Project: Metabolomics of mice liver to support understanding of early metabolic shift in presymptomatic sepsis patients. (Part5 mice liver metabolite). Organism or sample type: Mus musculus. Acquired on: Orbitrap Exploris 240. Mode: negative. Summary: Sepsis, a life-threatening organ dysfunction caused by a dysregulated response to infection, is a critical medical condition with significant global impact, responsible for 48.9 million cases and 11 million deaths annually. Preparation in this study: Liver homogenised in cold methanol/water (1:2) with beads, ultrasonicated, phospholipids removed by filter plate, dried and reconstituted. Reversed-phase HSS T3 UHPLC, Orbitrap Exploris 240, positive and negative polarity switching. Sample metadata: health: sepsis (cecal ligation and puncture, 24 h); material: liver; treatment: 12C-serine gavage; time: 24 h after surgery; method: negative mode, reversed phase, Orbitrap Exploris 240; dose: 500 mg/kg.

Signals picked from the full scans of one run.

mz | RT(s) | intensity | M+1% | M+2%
275.919 | 52 | 8.7e4 | - | -
85.947 | 52 | 8.4e4 | - | -
352.853 | 52 | 8.0e4 | - | -
252.916 | 52 | 8.0e4 | - | -
155.910 | 52 | 6.4e4 | - | -
242.887 | 52 | 6.3e4 | - | -
210.879 | 52 | 6.2e4 | - | -
195.811 | 52 | 5.6e4 | - | -
240.872 | 52 | 4.8e4 | - | -
119.907 | 52 | 4.7e4 | - | -
130.936 | 52 | 3.6e4 | - | -
101.934 | 52 | 3.5e4 | - | -
230.843 | 52 | 3.2e4 | - | -
199.805 | 52 | 3.2e4 | - | -
208.934 | 52 | 3.1e4 | - | -
161.850 | 52 | 1.7e5 | - | -
163.847 | 52 | 1.5e5 | - | -
303.913 | 52 | 8.1e4 | - | -
103.920 | 52 | 6.0e4 | - | -
141.913 | 52 | 5.6e4 | - | -
173.876 | 52 | 3.8e4 | - | -
177.845 | 52 | 2.8e4 | - | -
238.875 | 53 | 1.1e5 | - | -
213.873 | 53 | 9.7e4 | - | -
169.907 | 53 | 7.2e4 | - | -
165.844 | 53 | 5.7e4 | - | -
455.759 | 53 | 4.0e4 | 28 | -
285.853 | 53 | 3.2e4 | - | -
203.844 | 53 | 2.9e4 | - | -
148.879 | 54 | 8.2e4 | - | -
164.836 | 55 | 6.8e4 | - | -
189.858 | 55 | 4.2e4 | - | -
219.845 | 55 | 1.5e5 | - | -
187.861 | 55 | 5.8e4 | - | -
183.848 | 55 | 4.5e4 | - | -
185.845 | 55 | 3.5e4 | - | -
153.900 | 55 | 3.4e4 | - | -
234.761 | 55 | 3.2e4 | - | -
221.842 | 56 | 1.1e5 | - | -
255.822 | 56 | 4.8e4 | - | -
246.965 | 59 | 5.7e4 | - | -
248.904 | 60 | 1.0e5 | - | -
173.926 | 60 | 9.4e4 | - | -
220.909 | 60 | 9.0e4 | - | -
157.863 | 60 | 5.0e4 | - | -
119.907 | 60 | 4.1e4 | - | -
159.860 | 60 | 3.7e4 | - | -
437.814 | 60 | 3.0e4 | - | -
233.931 | 60 | 1.7e5 | - | -
402.917 | 60 | 1.6e5 | - | -
434.867 | 60 | 1.1e5 | - | -
418.893 | 60 | 1.1e5 | - | -
275.906 | 60 | 8.9e4 | - | -
178.949 | 60 | 7.5e4 | - | -
289.949 | 60 | 7.2e4 | - | -
205.936 | 60 | 5.7e4 | - | -
85.946 | 60 | 5.3e4 | - | -
297.878 | 60 | 4.8e4 | - | -
275.880 | 60 | 4.7e4 | - | -
365.884 | 60 | 4.3e4 | - | -
161.926 | 60 | 4.3e4 | - | -
260.919 | 60 | 4.1e4 | - | -
102.989 | 60 | 3.5e4 | - | -
305.871 | 60 | 3.3e4 | - | -
312.917 | 60 | 3.2e4 | - | -
147.921 | 60 | 3.2e4 | - | -
436.866 | 60 | 3.1e4 | - | -
322.887 | 60 | 3.0e4 | - | -
320.886 | 61 | 1.5e5 | - | -
134.875 | 61 | 1.5e5 | - | -
302.874 | 61 | 1.4e5 | - | -
294.880 | 61 | 1.3e5 | 28 | 41
180.862 | 61 | 1.0e5 | - | -
306.869 | 61 | 7.4e4 | - | -
178.865 | 61 | 7.2e4 | - | -
307.907 | 61 | 7.0e4 | - | -
149.937 | 61 | 5.4e4 | - | -
314.900 | 61 | 4.5e4 | - | -
182.860 | 61 | 4.5e4 | - | -
450.842 | 61 | 4.4e4 | - | -
154.933 | 61 | 4.2e4 | - | -
317.886 | 61 | 3.6e4 | - | -
140.868 | 61 | 3.5e4 | - | -
420.889 | 61 | 3.5e4 | - | -
188.894 | 61 | 3.3e4 | - | -
340.946 | 61 | 3.2e4 | - | -
172.830 | 62 | 1.7e5 | - | -
138.869 | 62 | 4.1e4 | - | -
193.839 | 62 | 3.7e4 | - | -
191.843 | 62 | 3.0e4 | - | -
92.920 | 63 | 4.9e4 | - | -
226.966 | 63 | 4.5e4 | - | -
213.086 | 65 | 1.3e5 | - | -
258.916 | 65 | 8.9e4 | - | -
258.039 | 66 | 1.0e5 | - | -
165.837 | 67 | 1.0e5 | - | -
74.025 | 67 | 1.3e5 | - | -
201.071 | 67 | 1.3e5 | - | -
203.087 | 67 | 1.0e5 | - | -
203.074 | 67 | 9.7e4 | - | -
222.811 | 67 | 8.7e4 | - | -
167.841 | 67 | 6.1e4 | - | -
179.842 | 68 | 1.7e5 | - | -
241.758 | 68 | 1.5e5 | - | -
211.831 | 68 | 1.1e5 | - | -
131.046 | 68 | 1.0e5 | - | -
181.838 | 68 | 7.8e4 | - | -
159.854 | 68 | 4.7e4 | - | -
191.020 | 69 | 1.3e5 | - | -
307.074 | 69 | 6.2e4 | - | -
210.910 | 69 | 6.0e4 | - | -
268.930 | 69 | 3.4e4 | - | -
214.049 | 69 | 1.7e5 | - | -
157.931 | 69 | 1.6e5 | - | -
108.012 | 69 | 1.5e5 | - | -
185.947 | 69 | 1.4e5 | - | -
141.936 | 69 | 8.3e4 | - | -
138.860 | 69 | 7.3e4 | - | -
189.940 | 69 | 7.3e4 | - | -
186.934 | 69 | 7.3e4 | - | -
211.001 | 69 | 4.5e4 | - | -
185.845 | 70 | 1.6e5 | - | -
229.937 | 70 | 1.6e5 | - | -
214.902 | 70 | 1.5e5 | - | -
143.952 | 70 | 1.3e5 | - | -
175.942 | 70 | 1.0e5 | - | -
233.971 | 70 | 7.1e4 | - | -
299.919 | 70 | 7.0e4 | - | -
177.913 | 70 | 4.8e4 | - | -
196.028 | 70 | 4.6e4 | - | -
240.855 | 70 | 4.1e4 | - | -
319.916 | 71 | 1.7e5 | - | -
141.868 | 71 | 1.6e5 | - | -
129.867 | 71 | 1.3e5 | - | -
126.881 | 71 | 1.1e5 | - | -
219.863 | 71 | 1.1e5 | - | -
270.935 | 71 | 9.5e4 | - | -
170.871 | 71 | 9.0e4 | - | -
127.051 | 71 | 8.4e4 | - | -
128.878 | 71 | 7.2e4 | - | -
123.878 | 71 | 6.5e4 | - | -
191.855 | 71 | 6.4e4 | - | -
223.840 | 71 | 5.9e4 | - | -
213.873 | 71 | 5.4e4 | - | -
558.065 | 71 | 5.3e4 | - | -
279.908 | 71 | 3.1e4 | - | -
227.894 | 71 | 1.5e5 | - | -
137.899 | 71 | 1.2e5 | - | -
143.865 | 71 | 1.0e5 | - | -
143.884 | 71 | 5.6e4 | - | -
262.974 | 71 | 5.2e4 | - | -
185.866 | 71 | 4.3e4 | - | -
337.903 | 72 | 1.2e5 | - | -
243.924 | 72 | 9.0e4 | - | -
207.947 | 72 | 8.2e4 | - | -
345.889 | 72 | 4.9e4 | - | -
315.947 | 73 | 1.2e5 | - | -
267.030 | 73 | 1.1e5 | - | -
242.080 | 73 | 1.1e5 | - | -
235.942 | 73 | 8.8e4 | - | -
87.009 | 73 | 7.7e4 | - | -
483.985 | 73 | 7.1e4 | - | -
311.844 | 73 | 6.0e4 | - | -
162.982 | 73 | 1.4e5 | - | -
295.025 | 73 | 1.3e5 | - | -
205.052 | 73 | 1.3e5 | - | -
128.035 | 73 | 1.2e5 | - | -
319.984 | 73 | 1.2e5 | - | -
242.052 | 73 | 1.1e5 | - | -
245.971 | 73 | 1.1e5 | - | -
131.035 | 73 | 8.4e4 | - | -
174.829 | 73 | 8.3e4 | - | -
149.046 | 73 | 8.0e4 | - | -
241.029 | 73 | 6.5e4 | - | -
102.056 | 73 | 6.2e4 | - | -
300.039 | 73 | 5.8e4 | - | -
379.021 | 73 | 5.6e4 | - | -
85.029 | 73 | 4.1e4 | - | -
176.826 | 73 | 3.9e4 | - | -
277.033 | 73 | 3.4e4 | - | -
273.979 | 73 | 3.4e4 | - | -
337.056 | 73 | 3.3e4 | - | -
261.979 | 73 | 3.1e4 | - | -
367.891 | 73 | 3.1e4 | - | -
291.049 | 73 | 2.9e4 | - | -
412.031 | 74 | 1.6e5 | - | -
228.799 | 74 | 1.5e5 | - | -
316.739 | 74 | 1.1e5 | - | -
306.968 | 74 | 1.1e5 | - | -
118.993 | 74 | 9.7e4 | - | -
249.020 | 74 | 9.5e4 | - | -
448.008 | 74 | 9.3e4 | - | -
403.036 | 74 | 7.9e4 | - | -
231.968 | 74 | 5.7e4 | - | -
383.077 | 74 | 5.4e4 | - | -
424.911 | 74 | 4.7e4 | - | -
171.946 | 74 | 4.5e4 | - | -
329.918 | 74 | 3.5e4 | - | -
314.984 | 74 | 3.5e4 | - | -
347.928 | 74 | 3.3e4 | - | -
135.030 | 74 | 3.2e4 | - | -
326.927 | 75 | 1.2e5 | - | -
247.810 | 75 | 7.6e4 | - | -
328.924 | 75 | 5.1e4 | - | -
362.904 | 75 | 4.2e4 | - | -
249.808 | 75 | 2.9e4 | - | -
275.926 | 75 | 1.0e5 | - | -
265.949 | 75 | 6.2e4 | - | -
237.883 | 75 | 5.0e4 | - | -
185.875 | 75 | 4.0e4 | - | -
314.953 | 75 | 4.0e4 | - | -
183.879 | 75 | 3.4e4 | - | -
381.937 | 75 | 3.3e4 | - | -
194.103 | 76 | 8.2e4 | - | -
239.949 | 76 | 7.8e4 | - | -
297.955 | 76 | 6.5e4 | - | -
277.923 | 76 | 6.3e4 | - | -
323.060 | 76 | 5.2e4 | - | -
159.869 | 77 | 1.1e5 | - | -
333.932 | 77 | 6.2e4 | - | -
178.880 | 77 | 5.3e4 | - | -
162.077 | 77 | 4.5e4 | - | -
203.844 | 77 | 4.3e4 | - | -
335.929 | 77 | 4.3e4 | - | -
308.099 | 77 | 3.2e4 | - | -
119.907 | 77 | 3.1e4 | - | -
128.878 | 77 | 1.5e5 | - | -
165.844 | 77 | 1.2e5 | - | -
201.802 | 77 | 5.2e4 | - | -
164.039 | 77 | 4.6e4 | - | -
131.083 | 77 | 4.4e4 | - | -
177.845 | 77 | 4.2e4 | - | -
240.855 | 77 | 4.0e4 | - | -
179.842 | 77 | 3.6e4 | - | -
218.817 | 77 | 3.3e4 | - | -
193.815 | 77 | 3.1e4 | - | -
211.831 | 77 | 2.9e4 | - | -
293.013 | 78 | 1.1e5 | - | -
172.868 | 78 | 1.1e5 | - | -
275.002 | 78 | 8.5e4 | - | -
238.858 | 78 | 7.2e4 | - | -
161.009 | 78 | 5.0e4 | - | -
214.996 | 78 | 3.7e4 | - | -
267.908 | 78 | 3.3e4 | - | -
223.840 | 78 | 3.2e4 | - | -
221.842 | 79 | 1.7e5 | - | -
247.962 | 79 | 1.3e5 | - | -
239.931 | 79 | 9.7e4 | - | -
277.904 | 79 | 8.5e4 | - | -
265.851 | 79 | 6.1e4 | - | -
293.968 | 79 | 3.8e4 | - | -
285.936 | 79 | 3.8e4 | - | -
149.046 | 79 | 4.5e4 | - | -
296.917 | 79 | 4.3e4 | - | -
347.860 | 80 | 1.6e5 | - | -
283.939 | 80 | 1.4e5 | - | -
346.944 | 80 | 1.3e5 | - | -
283.078 | 80 | 1.3e5 | - | -
110.985 | 80 | 1.1e5 | - | -
319.000 | 80 | 8.9e4 | - | -
220.083 | 80 | 8.3e4 | - | -
284.947 | 80 | 7.9e4 | - | -
313.881 | 80 | 7.0e4 | - | -
254.986 | 80 | 6.1e4 | - | -
271.915 | 80 | 6.0e4 | - | -
259.816 | 80 | 5.9e4 | - | -
380.924 | 80 | 5.7e4 | - | -
382.921 | 80 | 5.6e4 | - | -
307.891 | 80 | 4.8e4 | - | -
354.976 | 80 | 4.6e4 | - | -
266.088 | 80 | 4.1e4 | - | -
332.893 | 80 | 3.8e4 | - | -
423.963 | 80 | 3.6e4 | - | -
365.005 | 80 | 3.5e4 | - | -
152.002 | 81 | 1.3e5 | - | -
110.976 | 81 | 5.8e4 | - | -
97.004 | 82 | 3.7e4 | - | -
140.010 | 82 | 2.8e4 | - | -
189.957 | 82 | 1.3e5 | - | -
181.925 | 82 | 1.3e5 | - | -
225.934 | 82 | 1.0e5 | - | -
219.899 | 82 | 7.3e4 | - | -
114.031 | 82 | 6.7e4 | - | -
300.039 | 82 | 5.7e4 | - | -
213.910 | 82 | 5.2e4 | - | -
235.963 | 82 | 4.7e4 | - | -
238.911 | 82 | 4.7e4 | - | -
256.933 | 82 | 3.5e4 | - | -
256.955 | 83 | 8.7e4 | - | -
166.029 | 83 | 6.5e4 | - | -
210.950 | 83 | 4.1e4 | - | -
228.960 | 83 | 3.4e4 | - | -
149.887 | 83 | 3.3e4 | - | -
315.084 | 83 | 3.1e4 | - | -
206.103 | 84 | 1.3e5 | - | -
146.082 | 84 | 7.1e4 | - | -
246.955 | 84 | 2.9e4 | - | -
136.910 | 84 | 1.6e5 | - | -
153.900 | 84 | 4.8e4 | - | -
199.936 | 84 | 3.9e4 | - | -
92.920 | 84 | 3.6e4 | - | -
213.889 | 84 | 2.9e4 | - | -
558.066 | 84 | 2.9e4 | - | -
232.764 | 85 | 3.4e4 | - | -
237.924 | 85 | 3.3e4 | - | -
343.995 | 86 | 8.6e4 | - | -
169.907 | 87 | 6.5e4 | - | -
191.867 | 87 | 3.6e4 | - | -
216.870 | 87 | 3.4e4 | - | -
334.076 | 88 | 1.6e5 | - | -
259.986 | 88 | 1.6e5 | - | -
160.062 | 88 | 1.1e5 | - | -
256.059 | 88 | 9.7e4 | - | -
308.971 | 88 | 9.4e4 | - | -
283.078 | 88 | 4.3e4 | - | -
258.056 | 88 | 3.3e4 | - | -
267.848 | 88 | 3.7e4 | - | -
275.907 | 90 | 1.4e5 | - | -
237.934 | 90 | 1.4e5 | - | -
319.000 | 90 | 8.7e4 | - | -
380.924 | 90 | 4.8e4 | - | -
220.083 | 90 | 4.7e4 | - | -
239.930 | 90 | 4.2e4 | - | -
119.035 | 90 | 3.8e4 | - | -
365.005 | 91 | 9.2e4 | - | -
356.973 | 91 | 5.9e4 | - | -
382.921 | 91 | 4.6e4 | - | -
367.954 | 91 | 3.0e4 | - | -
348.941 | 91 | 2.9e4 | - | -
228.846 | 91 | 9.0e4 | - | -
230.843 | 91 | 5.9e4 | - | -
210.879 | 91 | 5.4e4 | - | -
153.913 | 92 | 1.6e5 | - | -
238.875 | 92 | 1.6e5 | - | -
179.936 | 92 | 1.5e5 | - | -
173.926 | 92 | 1.4e5 | - | -
91.912 | 92 | 1.1e5 | - | -
148.879 | 92 | 1.1e5 | - | -
144.923 | 92 | 1.0e5 | - | -
85.947 | 92 | 9.1e4 | - | -
275.919 | 92 | 7.9e4 | - | -
220.909 | 92 | 7.6e4 | - | -
252.916 | 92 | 7.5e4 | - | -
119.908 | 92 | 7.5e4 | - | -
315.864 | 92 | 6.9e4 | - | -
125.899 | 92 | 6.3e4 | - | -
463.794 | 92 | 6.1e4 | 29 | -
240.872 | 92 | 5.4e4 | - | -
136.902 | 92 | 5.3e4 | - | -
155.910 | 92 | 4.8e4 | - | -
500.785 | 92 | 3.9e4 | - | -
115.921 | 92 | 3.8e4 | - | -
99.926 | 92 | 3.8e4 | - | -
195.907 | 92 | 3.5e4 | - | -
203.889 | 92 | 3.1e4 | - | -
143.935 | 93 | 1.7e5 | - | -
223.902 | 93 | 1.6e5 | - | -
248.904 | 93 | 1.5e5 | - | -
130.062 | 93 | 1.3e5 | - | -
133.907 | 93 | 1.3e5 | - | -
303.913 | 93 | 1.2e5 | - | -
465.787 | 93 | 1.2e5 | - | -
162.893 | 93 | 1.2e5 | - | -
154.947 | 93 | 1.1e5 | - | -
352.854 | 93 | 9.3e4 | - | -
196.941 | 93 | 9.0e4 | - | -
344.866 | 93 | 7.7e4 | - | -
158.908 | 93 | 7.4e4 | - | -
160.893 | 93 | 6.7e4 | - | -
156.895 | 93 | 6.2e4 | - | -
159.894 | 93 | 6.1e4 | - | -
190.888 | 93 | 5.6e4 | - | -
146.931 | 93 | 5.5e4 | - | -
161.894 | 93 | 4.7e4 | - | -
200.933 | 93 | 4.6e4 | - | -
346.865 | 93 | 4.5e4 | - | -
164.895 | 93 | 4.4e4 | - | -
191.936 | 93 | 4.1e4 | - | -
158.893 | 93 | 4.1e4 | - | -
161.926 | 93 | 4.0e4 | - | -
205.936 | 93 | 4.0e4 | - | -
209.927 | 93 | 3.9e4 | - | -
188.888 | 93 | 3.5e4 | - | -
184.890 | 93 | 3.5e4 | - | -
117.936 | 93 | 3.5e4 | - | -
210.885 | 93 | 4.7e4 | - | -
193.877 | 93 | 4.1e4 | - | -
212.882 | 93 | 4.0e4 | - | -
274.960 | 93 | 2.8e4 | - | -
221.902 | 96 | 1.6e5 | - | -
115.004 | 96 | 1.4e5 | - | -
257.879 | 96 | 7.5e4 | - | -
177.913 | 96 | 5.8e4 | - | -
232.939 | 96 | 5.2e4 | - | -
259.876 | 96 | 4.9e4 | - | -
143.952 | 96 | 4.3e4 | - | -
228.081 | 96 | 3.3e4 | - | -
207.051 | 97 | 3.4e4 | - | -
295.882 | 99 | 3.4e4 | - | -
265.890 | 102 | 7.8e4 | - | -
